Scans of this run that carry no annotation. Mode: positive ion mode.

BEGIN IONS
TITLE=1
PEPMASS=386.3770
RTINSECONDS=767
294.3153 100
386.3764 50
116.0510 29
95.0838 27
310.1599 23
149.0213 22
295.3151 21
184.0206 21
175.9979 20
215.1010 19
281.0518 19
172.1182 17
232.0809 17
295.3591 16
370.2043 15
135.9741 15
299.0827 14
361.1661 14
229.0838 13
257.9191 13
371.2148 13
286.1860 13
343.2855 12
267.1548 12
346.1547 12
207.0438 11
324.1718 11
285.1749 11
END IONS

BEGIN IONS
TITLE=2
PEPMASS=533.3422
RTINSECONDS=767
533.3406 100
371.1894 21
133.0853 18
277.2144 18
531.3747 16
165.0899 14
177.1089 14
347.2383 14
277.2540 12
215.1360 12
250.1014 12
270.0692 12
316.7944 12
351.1853 12
353.2068 11
263.0154 11
327.9763 11
292.0424 11
513.3556 11
370.1028 11
297.1207 10
513.2615 10
450.0481 10
114.1450 10
358.1907 10
403.2306 10
191.0257 10
243.0661 10
END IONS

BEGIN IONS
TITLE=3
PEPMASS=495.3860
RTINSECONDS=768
493.3144 100
133.0861 51
134.0851 18
99.1157 15
493.3810 14
169.1907 13
117.0913 9
117.9753 8
294.1032 8
329.2232 8
481.1974 8
289.1068 7
327.9775 7
223.0644 7
243.1272 7
127.1541 6
145.0716 6
149.0994 6
198.9861 6
385.8211 6
483.2496 6
111.1161 6
386.1658 6
100.0735 6
330.1220 6
285.0687 6
400.9356 6
198.1685 5
END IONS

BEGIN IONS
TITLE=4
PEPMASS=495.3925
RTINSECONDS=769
493.3128 100
133.0847 30
203.0371 16
251.0675 10
449.3022 10
370.0254 10
177.1348 9
99.0830 9
415.0405 8
272.1010 8
282.1261 8
156.0794 8
375.0249 8
127.1095 8
373.7631 8
425.2199 8
172.1335 7
224.8856 7
318.8000 7
125.0724 7
177.1007 7
207.1040 7
225.0513 7
243.1962 7
389.1844 7
117.0936 7
349.0309 7
368.0995 7
END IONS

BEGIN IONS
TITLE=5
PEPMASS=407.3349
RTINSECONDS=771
405.2574 100
133.0878 70
168.0242 34
149.0259 32
257.0435 28
275.0751 24
97.0984 21
239.0331 20
285.1308 20
252.0809 19
223.0524 18
369.2060 15
271.9561 15
183.0254 15
317.1616 15
214.0304 14
239.0580 14
138.9893 13
241.2473 13
293.0978 13
170.0298 13
370.2957 12
175.1153 12
185.1667 12
175.9139 12
280.0193 12
311.8619 12
187.9187 12
END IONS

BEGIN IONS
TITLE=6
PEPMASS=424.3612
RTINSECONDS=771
133.0827 100
177.1216 25
133.1042 24
337.2024 20
295.1166 18
113.1302 17
181.0288 16
111.1198 16
315.0861 16
139.1122 15
99.1145 15
300.1230 13
95.0837 13
240.0784 12
296.1753 12
184.0079 12
342.1699 12
422.4358 12
195.1317 12
198.0407 12
125.0992 11
101.0539 11
114.1332 11
134.1031 11
143.0804 11
211.0549 11
389.4010 11
378.2259 11
END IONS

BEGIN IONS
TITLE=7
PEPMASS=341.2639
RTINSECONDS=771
341.2662 100
105.0325 12
300.1928 12
259.0484 11
184.9886 10
97.0622 10
215.0138 10
201.9908 9
176.9941 9
318.1941 9
249.8891 9
185.0116 9
179.9973 8
219.1049 8
173.1297 8
215.9642 8
319.2090 8
150.1360 8
175.0129 8
97.1034 7
98.9747 7
116.9765 7
161.0273 7
174.9667 7
230.9157 7
243.0811 7
224.9400 7
138.9661 7
END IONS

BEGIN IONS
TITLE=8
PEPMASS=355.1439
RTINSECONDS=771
141.9582 100
271.1216 62
325.1570 56
273.1185 48
289.1271 42
97.9682 38
307.1435 38
272.1234 33
353.2181 30
224.1254 30
353.2432 29
184.0217 28
326.1769 28
330.1672 27
268.1084 27
159.9819 25
173.0096 24
307.2696 24
188.0250 23
291.1345 22
193.0309 21
169.0031 21
332.1397 21
169.9972 20
129.9780 20
259.0717 19
229.1152 18
269.1363 18
END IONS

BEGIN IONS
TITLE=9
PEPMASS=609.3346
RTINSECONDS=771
609.3413 100
318.2352 33
607.4247 31
606.4284 26
607.3237 24
321.2531 19
353.1914 17
606.4951 15
315.0888 15
352.1648 14
607.3654 12
157.0272 11
309.2021 11
522.9368 11
238.1786 11
341.2582 10
265.9653 10
371.1946 10
535.7042 10
373.2001 9
273.0629 9
291.1797 9
316.2259 9
371.1775 9
122.1380 9
155.1044 9
320.2599 9
350.1537 9
END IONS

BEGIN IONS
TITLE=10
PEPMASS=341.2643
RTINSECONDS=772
341.2652 100
259.0435 25
241.0274 13
170.9906 13
199.0000 12
189.0144 8
185.0169 8
256.1541 7
243.0323 7
299.8056 7
109.1279 6
200.9980 6
133.1017 6
318.2411 6
243.8886 6
201.0280 5
212.8641 5
230.8620 5
100.9718 5
132.0023 5
200.1586 5
160.9886 5
181.0538 5
111.1179 5
151.0146 5
191.0007 5
220.8849 5
240.2293 5
END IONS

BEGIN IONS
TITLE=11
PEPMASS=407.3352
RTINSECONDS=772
405.2582 100
239.0341 64
257.0529 55
275.0605 54
183.0130 45
149.0247 35
168.0253 32
133.0850 32
238.0415 31
256.0527 26
201.0185 25
179.0007 21
387.2203 20
274.0551 20
209.0625 20
347.1881 18
289.0665 18
165.0276 18
255.0815 17
237.0426 17
239.0657 16
286.1589 14
138.9883 14
303.1653 14
302.1633 13
165.9466 13
338.2538 12
369.2080 12
END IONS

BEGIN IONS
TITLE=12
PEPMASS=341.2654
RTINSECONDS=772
341.2665 100
277.0673 12
198.9981 9
259.0452 9
185.0131 9
241.0388 8
158.9955 8
261.0604 8
140.9875 8
174.9932 7
189.0085 7
156.9924 6
133.9783 5
164.0117 5
207.0181 5
213.0361 5
109.0978 5
112.9672 5
152.9929 5
239.0331 5
139.0923 4
243.0245 4
207.0494 4
318.2021 4
126.9847 4
171.0007 4
159.9967 4
191.0086 4
END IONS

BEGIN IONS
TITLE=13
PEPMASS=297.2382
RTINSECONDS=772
95.0866 100
109.1008 80
121.1004 49
107.0842 48
183.0089 29
266.9962 29
119.0833 27
123.1164 26
97.0633 24
174.9926 21
128.9696 19
105.0781 17
183.0563 17
140.1141 16
96.9725 16
97.1067 16
139.1160 16
135.0461 16
281.1167 15
102.0986 15
135.1163 15
146.9722 15
196.0209 14
144.9577 13
97.9691 13
152.9966 13
185.0488 13
170.9899 12
END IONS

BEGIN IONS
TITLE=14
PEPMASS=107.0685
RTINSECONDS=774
99.9486 100
100.9486 20
97.9526 18
98.9541 12
95.9529 12
97.9301 11
96.0072 7
94.9572 7
104.0034 5
END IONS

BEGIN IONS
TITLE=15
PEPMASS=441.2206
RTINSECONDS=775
329.0981 100
181.0841 77
331.1178 67
311.2929 47
183.1009 38
189.0126 29
301.1503 28
317.1317 22
330.1065 21
163.0737 19
298.1503 18
127.1124 16
149.0264 16
205.0180 15
186.9850 14
171.0018 14
349.1608 13
439.2275 13
182.0904 12
284.1440 12
165.0811 12
327.0796 11
159.0006 11
328.1141 11
188.0117 10
150.0236 10
159.1159 9
302.1593 9
END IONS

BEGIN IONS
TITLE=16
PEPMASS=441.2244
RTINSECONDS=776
329.0984 100
181.0840 94
331.1176 92
441.2264 77
189.0156 49
183.1012 44
167.1085 27
330.1042 27
311.3003 23
163.0712 22
182.0875 21
317.1309 17
301.1494 15
313.0987 15
332.1172 15
165.0201 13
227.1124 11
266.1404 10
127.1148 10
151.0696 10
300.2447 9
280.1418 9
315.1122 9
211.0360 9
150.9765 9
284.1382 8
439.3292 8
214.0638 8
END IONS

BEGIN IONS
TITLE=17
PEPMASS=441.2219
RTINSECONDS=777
181.0847 100
329.0969 76
441.2234 60
167.1023 27
331.1196 25
330.1014 23
301.1388 18
311.2950 17
182.0839 13
189.0163 13
205.0125 12
183.0979 10
332.1270 9
280.1488 8
186.9998 8
266.1265 6
243.0714 6
172.0207 6
270.1317 5
316.1183 5
370.2700 5
171.0048 5
266.1556 5
200.9975 5
285.1550 5
165.0214 4
228.0463 4
353.1715 4
END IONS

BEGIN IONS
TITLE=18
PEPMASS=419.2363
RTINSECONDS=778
149.0238 100
165.0164 84
182.9533 52
129.0177 45
185.0786 34
141.0924 26
95.0912 20
139.0002 20
417.2975 20
111.0108 18
135.0793 17
355.2533 15
143.1026 14
127.1077 14
284.1529 13
305.1345 12
150.0242 11
213.0792 11
194.0736 11
272.7900 11
195.0250 10
330.1617 10
333.2163 10
136.1163 10
156.0431 10
280.9950 10
107.0852 10
149.1413 10
END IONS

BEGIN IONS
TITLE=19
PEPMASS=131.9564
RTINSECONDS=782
97.0088 100
115.9645 72
98.0065 56
116.9694 41
124.9625 35
106.0138 34
126.9667 21
113.9622 21
107.0123 18
121.9675 17
128.9676 17
117.9637 14
96.0117 13
104.0163 12
119.9572 11
118.9690 11
125.9624 9
100.0125 8
103.9570 8
122.9728 7
108.0136 7
123.9617 7
103.0148 6
120.0197 6
129.9760 6
105.0149 6
108.9629 6
127.9649 5
END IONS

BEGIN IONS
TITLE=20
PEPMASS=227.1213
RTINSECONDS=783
116.9683 100
164.9853 82
126.9680 67
127.9758 64
97.9662 63
118.9416 50
95.0851 47
128.9411 46
117.9801 39
99.9686 39
114.9691 36
113.9634 35
118.9668 35
145.9630 30
100.9324 28
115.9757 26
135.9661 26
119.9735 25
128.9656 25
98.9514 24
135.9466 23
98.9636 21
163.9892 21
146.9792 20
117.9354 20
174.9799 20
137.9586 19
142.9605 19
END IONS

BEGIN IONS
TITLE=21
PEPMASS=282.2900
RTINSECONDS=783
95.0864 100
109.1020 42
107.0872 29
97.1009 26
100.0767 22
133.0994 20
119.0860 20
105.0688 16
114.0913 13
97.0658 12
123.1185 12
121.1021 12
111.0808 11
135.1167 9
125.0957 8
111.1176 7
96.0879 6
149.1325 6
98.0980 6
128.1050 6
137.0957 5
123.0792 5
147.1187 4
137.1326 4
161.1298 3
126.9715 3
99.0776 3
110.1019 3
END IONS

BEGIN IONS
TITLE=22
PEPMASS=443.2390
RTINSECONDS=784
371.1852 100
259.0611 68
301.1448 41
331.1144 34
443.2447 30
189.0142 30
372.1918 25
127.1111 14
181.0850 12
260.0631 12
167.1031 10
143.1099 10
329.0942 9
259.0985 9
171.0092 8
166.0932 8
332.1149 8
333.1210 7
441.2237 7
163.0919 7
205.0161 7
303.1522 6
302.1442 6
313.0944 6
281.1686 6
317.1323 6
261.0588 6
125.0922 5
END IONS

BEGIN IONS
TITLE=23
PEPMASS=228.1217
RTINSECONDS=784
116.9715 100
117.9768 65
126.9683 54
128.9617 47
100.9313 45
102.9470 43
127.9774 41
97.9702 36
118.9408 35
100.9696 33
113.9660 33
118.9675 31
128.9366 29
136.9510 27
114.9704 25
115.9631 25
98.9692 24
164.9850 23
135.9467 19
95.0854 18
145.9737 18
146.9693 17
145.9298 17
151.9600 17
102.0891 16
149.0238 16
117.9320 16
101.9469 16
END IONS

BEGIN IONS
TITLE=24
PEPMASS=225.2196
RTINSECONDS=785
97.9678 100
116.9719 68
96.9377 65
126.9687 57
117.9791 34
127.9773 32
114.9506 30
113.9638 30
118.9668 26
164.9869 26
141.9555 22
128.9627 22
115.9622 21
128.9385 20
100.9555 19
100.9322 18
98.9615 18
100.9682 17
102.9489 17
118.9430 14
97.9410 14
95.0854 14
137.9626 14
135.9439 14
155.9768 12
101.9657 11
95.1039 11
99.9691 11
END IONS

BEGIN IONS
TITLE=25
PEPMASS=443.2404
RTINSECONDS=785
371.1834 100
259.0578 71
331.1174 62
443.2443 40
372.1812 32
189.0144 24
183.1016 20
301.1442 19
332.1235 16
205.0108 8
181.0828 8
441.3737 7
329.1001 7
317.1266 7
167.1001 6
302.1926 6
371.2746 6
125.0941 5
311.2946 5
373.1819 5
171.0041 5
143.1062 5
127.1114 5
307.1259 5
186.9939 4
318.1335 4
191.0190 4
441.2179 4
END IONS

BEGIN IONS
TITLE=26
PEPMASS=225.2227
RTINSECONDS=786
116.9714 100
97.9677 95
96.9385 63
126.9679 49
127.9703 38
113.9635 33
118.9662 33
128.9566 29
117.9780 26
114.9510 24
117.9359 22
118.9408 22
129.9674 19
209.0083 18
96.9583 17
95.0879 16
109.9700 16
98.9671 15
137.9638 14
143.9408 14
155.9739 14
100.9301 13
115.9597 13
131.9712 13
102.9528 13
132.9614 12
135.9743 11
125.9538 11
END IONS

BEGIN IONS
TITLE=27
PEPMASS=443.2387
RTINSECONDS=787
331.1141 100
443.2423 95
371.1900 63
301.1420 38
259.0570 38
205.0175 26
332.1319 25
441.2444 23
372.1895 21
441.2209 21
181.0845 18
332.1606 17
329.0966 16
167.1069 16
183.0941 15
187.0041 15
189.0192 13
121.0667 11
313.1033 10
149.0207 10
318.1256 10
185.0282 10
125.9974 9
168.1109 9
165.0995 9
319.1835 9
133.1049 9
311.2999 9
END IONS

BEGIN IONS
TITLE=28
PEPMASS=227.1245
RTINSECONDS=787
116.9730 100
126.9658 83
118.9425 55
128.9606 45
117.9810 42
97.9671 39
129.9744 34
118.9678 32
95.0872 31
100.9302 29
113.9656 28
145.9677 26
119.9735 24
128.9411 23
127.9825 23
135.9438 20
99.9717 19
136.9544 18
188.0043 18
100.9437 18
124.9725 17
141.9683 16
102.9469 16
164.0038 16
115.9690 15
133.9747 14
135.9707 14
120.9608 14
END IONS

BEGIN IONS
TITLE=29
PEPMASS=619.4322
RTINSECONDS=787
619.4410 100
320.2542 21
302.2437 10
540.0043 9
318.2464 8
306.1300 7
277.2142 7
319.2398 7
210.0490 7
133.0875 6
224.0474 6
321.2578 6
387.2525 6
353.9823 5
177.9755 5
460.3088 5
381.9420 5
339.2372 5
293.2205 5
373.1113 5
157.1238 5
171.1297 5
147.1133 5
304.2608 5
443.7747 5
351.2442 5
353.1722 5
479.2816 5
END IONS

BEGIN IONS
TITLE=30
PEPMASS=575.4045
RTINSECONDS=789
277.2224 100
175.1344 84
320.2464 81
373.2279 81
292.2225 77
325.1441 77
102.0114 73
352.1918 73
476.4363 72
165.0894 70
201.0130 70
339.7832 70
247.1981 69
116.1253 66
393.7839 65
513.9907 65
198.0418 64
321.2617 64
95.9639 63
125.0163 63
176.0097 63
148.1240 61
298.1454 61
320.2761 61
351.6718 61
428.9064 61
121.0792 60
124.9988 60
END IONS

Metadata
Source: Penicillium solitum
Mass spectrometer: compact
Preparation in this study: Cultures grown on Cheese Curd Agar, extracted with acetonitrile, analysed by LC-MS/MS on a Bruker compact instrument.
Genotype: laeA knockout
Method: LC-MS/MS, Bruker compact
Extract: acetonitrile
Medium: Cheese Curd Agar
Data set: 20200304 WT laeA P.solitum extracts
Repository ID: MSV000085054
